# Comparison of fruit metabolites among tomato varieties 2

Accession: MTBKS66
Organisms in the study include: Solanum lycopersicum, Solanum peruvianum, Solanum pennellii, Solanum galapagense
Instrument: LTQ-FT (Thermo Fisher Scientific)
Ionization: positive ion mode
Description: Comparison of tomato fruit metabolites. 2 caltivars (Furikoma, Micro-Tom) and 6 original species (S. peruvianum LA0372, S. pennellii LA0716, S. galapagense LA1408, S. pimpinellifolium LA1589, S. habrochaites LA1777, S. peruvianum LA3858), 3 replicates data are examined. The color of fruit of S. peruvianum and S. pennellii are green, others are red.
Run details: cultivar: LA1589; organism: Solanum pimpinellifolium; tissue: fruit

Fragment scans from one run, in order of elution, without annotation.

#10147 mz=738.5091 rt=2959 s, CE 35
597.4128 1.00

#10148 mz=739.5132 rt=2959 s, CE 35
598.5109 1.00
597.6103 0.15

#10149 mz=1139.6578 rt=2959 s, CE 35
1081.5514 1.00
1121.5931 0.42
1053.5044 0.03
1111.5851 0.03
1010.6754 0.03
1082.5872 0.03

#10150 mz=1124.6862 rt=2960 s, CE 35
1066.5955 1.00
1106.6787 0.23
1065.5918 0.18
1105.8275 0.07
995.6093 0.07
1096.6982 0.04
1038.6101 0.04
1067.5884 0.03

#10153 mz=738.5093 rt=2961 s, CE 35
597.4127 1.00

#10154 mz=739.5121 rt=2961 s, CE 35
598.5422 1.00
597.5844 0.40

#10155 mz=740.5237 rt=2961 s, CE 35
599.4395 1.00
598.6910 0.14
597.6772 0.05

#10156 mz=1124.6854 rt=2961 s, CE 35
1066.6445 1.00
1106.5879 0.24
1065.7252 0.13
995.5787 0.06
1096.7032 0.04
1038.6726 0.04
1105.9119 0.03
1067.5520 0.03

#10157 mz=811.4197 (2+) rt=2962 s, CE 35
736.7709 1.00
680.2336 0.52
737.4575 0.35
1165.4246 0.19
788.3233 0.17
681.0621 0.16
666.2183 0.14
722.7551 0.09
793.9814 0.09
789.1071 0.08

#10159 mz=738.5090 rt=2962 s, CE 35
597.3808 1.00

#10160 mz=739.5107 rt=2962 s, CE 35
598.4152 1.00
597.6198 0.17

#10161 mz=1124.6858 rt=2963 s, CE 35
1066.5858 1.00
1065.5513 0.36
1106.6699 0.27
995.5521 0.08
1105.6698 0.07
1067.4795 0.04
1096.6455 0.03
994.5050 0.03

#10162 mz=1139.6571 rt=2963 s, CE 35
1081.5703 1.00
1121.5562 0.38
1010.5167 0.05

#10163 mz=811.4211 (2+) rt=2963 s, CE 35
736.9444 1.00
680.5015 0.43
788.6749 0.21
1165.4854 0.14
722.9985 0.12
666.2227 0.10
1164.5148 0.10
1222.5413 0.07
794.0471 0.07
679.7933 0.07

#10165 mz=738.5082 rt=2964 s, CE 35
597.4303 1.00

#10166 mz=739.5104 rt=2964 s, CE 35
598.4621 1.00
597.5831 0.41

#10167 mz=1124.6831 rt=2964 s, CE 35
1066.6812 1.00
1065.7852 0.78
1106.6274 0.27
1105.6066 0.13
995.5751 0.07
994.5378 0.05
1038.6484 0.05
1096.6667 0.04

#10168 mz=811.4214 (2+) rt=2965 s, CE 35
736.8079 1.00
680.3934 0.59
737.5244 0.24
1165.5194 0.21
788.5225 0.20
722.9269 0.18
666.3724 0.14
1222.5327 0.08
1066.5061 0.08
1164.4828 0.07

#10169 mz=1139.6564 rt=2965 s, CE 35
1081.5781 1.00
1121.5704 0.41
1010.5510 0.04

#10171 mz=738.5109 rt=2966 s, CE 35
597.4072 1.00

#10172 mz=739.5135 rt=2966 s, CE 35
598.3194 1.00

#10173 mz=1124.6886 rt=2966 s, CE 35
1066.6141 1.00
1065.5813 0.31
1106.6100 0.26
1105.6375 0.07
995.6305 0.07
1038.6804 0.04
994.7295 0.04
1096.6340 0.04
1067.5839 0.03

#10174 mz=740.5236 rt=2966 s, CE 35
599.4252 1.00
598.6710 0.12

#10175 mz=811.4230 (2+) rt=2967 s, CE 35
736.7079 1.00
680.1396 0.42
788.5508 0.15
737.4610 0.14
666.1561 0.13
1164.5225 0.12
1165.5220 0.12
722.7047 0.11
680.9472 0.08
793.6851 0.07

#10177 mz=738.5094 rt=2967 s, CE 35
597.4077 1.00

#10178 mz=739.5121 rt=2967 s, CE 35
598.5402 1.00
597.6245 0.39

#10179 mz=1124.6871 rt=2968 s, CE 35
1066.6307 1.00
1065.5914 0.35
1106.6381 0.23
1105.7336 0.10
995.5776 0.07
1067.5265 0.04
1038.7131 0.04
994.6561 0.03

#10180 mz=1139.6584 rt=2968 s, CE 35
1081.5219 1.00
1121.6543 0.40
1053.5515 0.04
1010.5634 0.03
1082.7366 0.03

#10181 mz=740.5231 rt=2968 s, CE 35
599.5392 1.00
598.8604 0.16
597.4316 0.04

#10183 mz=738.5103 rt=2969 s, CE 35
597.3651 1.00

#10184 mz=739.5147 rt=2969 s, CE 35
598.5590 1.00
597.8776 0.37

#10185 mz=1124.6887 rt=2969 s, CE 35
1066.6355 1.00
1065.8307 0.22
1106.6754 0.21
995.6000 0.07
1106.0273 0.07
1038.5228 0.05
1067.6104 0.04

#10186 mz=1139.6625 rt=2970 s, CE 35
1081.5371 1.00
1121.6117 0.39
1010.6122 0.04
1111.5054 0.03

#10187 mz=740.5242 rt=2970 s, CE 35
599.4332 1.00
597.4806 0.04

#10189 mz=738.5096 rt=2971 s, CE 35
597.3959 1.00

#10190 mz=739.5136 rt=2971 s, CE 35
598.3159 1.00

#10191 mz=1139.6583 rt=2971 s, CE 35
1081.5220 1.00
1121.5730 0.40
1010.4241 0.04
1082.6436 0.03

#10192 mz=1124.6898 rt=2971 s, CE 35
1066.5581 1.00
1065.5925 0.31
1106.6288 0.21
1105.7740 0.09
995.5665 0.06
1096.6301 0.04
1038.6062 0.04

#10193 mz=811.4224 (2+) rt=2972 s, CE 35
736.7667 1.00
680.2605 0.48
737.4905 0.33
1165.4749 0.20
788.4866 0.20
723.0804 0.16
680.9799 0.15
666.6233 0.12
793.7192 0.11
1222.5391 0.08

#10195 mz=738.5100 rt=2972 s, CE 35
597.4156 1.00

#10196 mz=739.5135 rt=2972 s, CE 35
598.4166 1.00
597.4243 0.29

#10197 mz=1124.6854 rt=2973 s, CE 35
1066.6367 1.00
1065.7408 0.39
1106.6163 0.25
1105.7977 0.10
995.6304 0.07
1096.6497 0.05
1038.6199 0.04
994.7239 0.03

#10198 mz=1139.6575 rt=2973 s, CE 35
1081.5547 1.00
1121.5837 0.42
1111.5592 0.04
1010.6179 0.04

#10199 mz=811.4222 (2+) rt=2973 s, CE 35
737.2225 1.00
680.4938 0.54
736.5474 0.37
1165.5253 0.26
788.5258 0.22
722.9550 0.14
666.4969 0.14
1164.4739 0.12
793.5981 0.11
1222.5508 0.09

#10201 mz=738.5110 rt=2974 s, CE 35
597.3728 1.00

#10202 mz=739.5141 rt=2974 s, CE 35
598.3337 1.00

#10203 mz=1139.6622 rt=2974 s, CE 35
1081.5531 1.00
1121.5620 0.37
1010.5173 0.04
1053.5691 0.03

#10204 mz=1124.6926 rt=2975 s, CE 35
1066.5902 1.00
1065.6335 0.48
1106.6099 0.23
1105.7412 0.12
995.6132 0.07
1038.6335 0.04
994.6156 0.04
1096.6868 0.03

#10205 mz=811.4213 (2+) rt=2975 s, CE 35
736.8630 1.00
680.2276 0.39
788.4816 0.19
1165.5527 0.14
722.8177 0.11
666.1773 0.11
680.9879 0.10
1164.5140 0.09
793.6676 0.08
1222.5437 0.06

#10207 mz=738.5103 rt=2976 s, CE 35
597.4064 1.00

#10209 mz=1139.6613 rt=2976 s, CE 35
1081.5725 1.00
1121.6079 0.42
1010.5430 0.05
1111.6785 0.03

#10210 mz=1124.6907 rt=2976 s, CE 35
1066.6730 1.00
1106.5364 0.28
1065.7754 0.26
995.5906 0.07
1067.6282 0.04
1038.5798 0.04

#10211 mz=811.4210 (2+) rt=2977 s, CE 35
736.7827 1.00
680.1989 0.50
737.4658 0.37
788.5301 0.27
680.9728 0.21
1165.5171 0.19
722.8079 0.18
666.3569 0.13
1164.5773 0.11
793.5623 0.09

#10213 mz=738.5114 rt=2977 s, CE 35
597.4297 1.00

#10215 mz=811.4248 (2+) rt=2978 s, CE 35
736.8342 1.00
680.2368 0.50
737.4987 0.23
788.3594 0.18
1165.5825 0.16
681.0060 0.16
666.2577 0.16
793.6486 0.12
1164.6047 0.11
722.8361 0.10

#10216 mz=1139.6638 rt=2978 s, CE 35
1081.5916 1.00
1121.5696 0.39
1010.5010 0.04
1082.5419 0.04
1111.5039 0.03

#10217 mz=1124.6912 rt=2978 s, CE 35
1066.6514 1.00
1106.6384 0.22
1065.8329 0.19
995.6694 0.06
1105.9292 0.04
1067.6748 0.04
1096.5829 0.04
1038.6614 0.03

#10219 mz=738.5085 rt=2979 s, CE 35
597.3959 1.00

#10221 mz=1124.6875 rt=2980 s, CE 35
1066.6217 1.00
1065.8494 0.29
1106.6067 0.27
995.6184 0.07
1096.6328 0.04
1038.6079 0.04
1105.7830 0.04
1067.6338 0.03

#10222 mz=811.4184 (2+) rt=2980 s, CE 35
736.7691 1.00
680.2560 0.54
737.4771 0.33
1165.5062 0.20
788.3144 0.19
681.0161 0.17
666.3010 0.17
722.8294 0.15
1222.5529 0.09
1066.5183 0.09
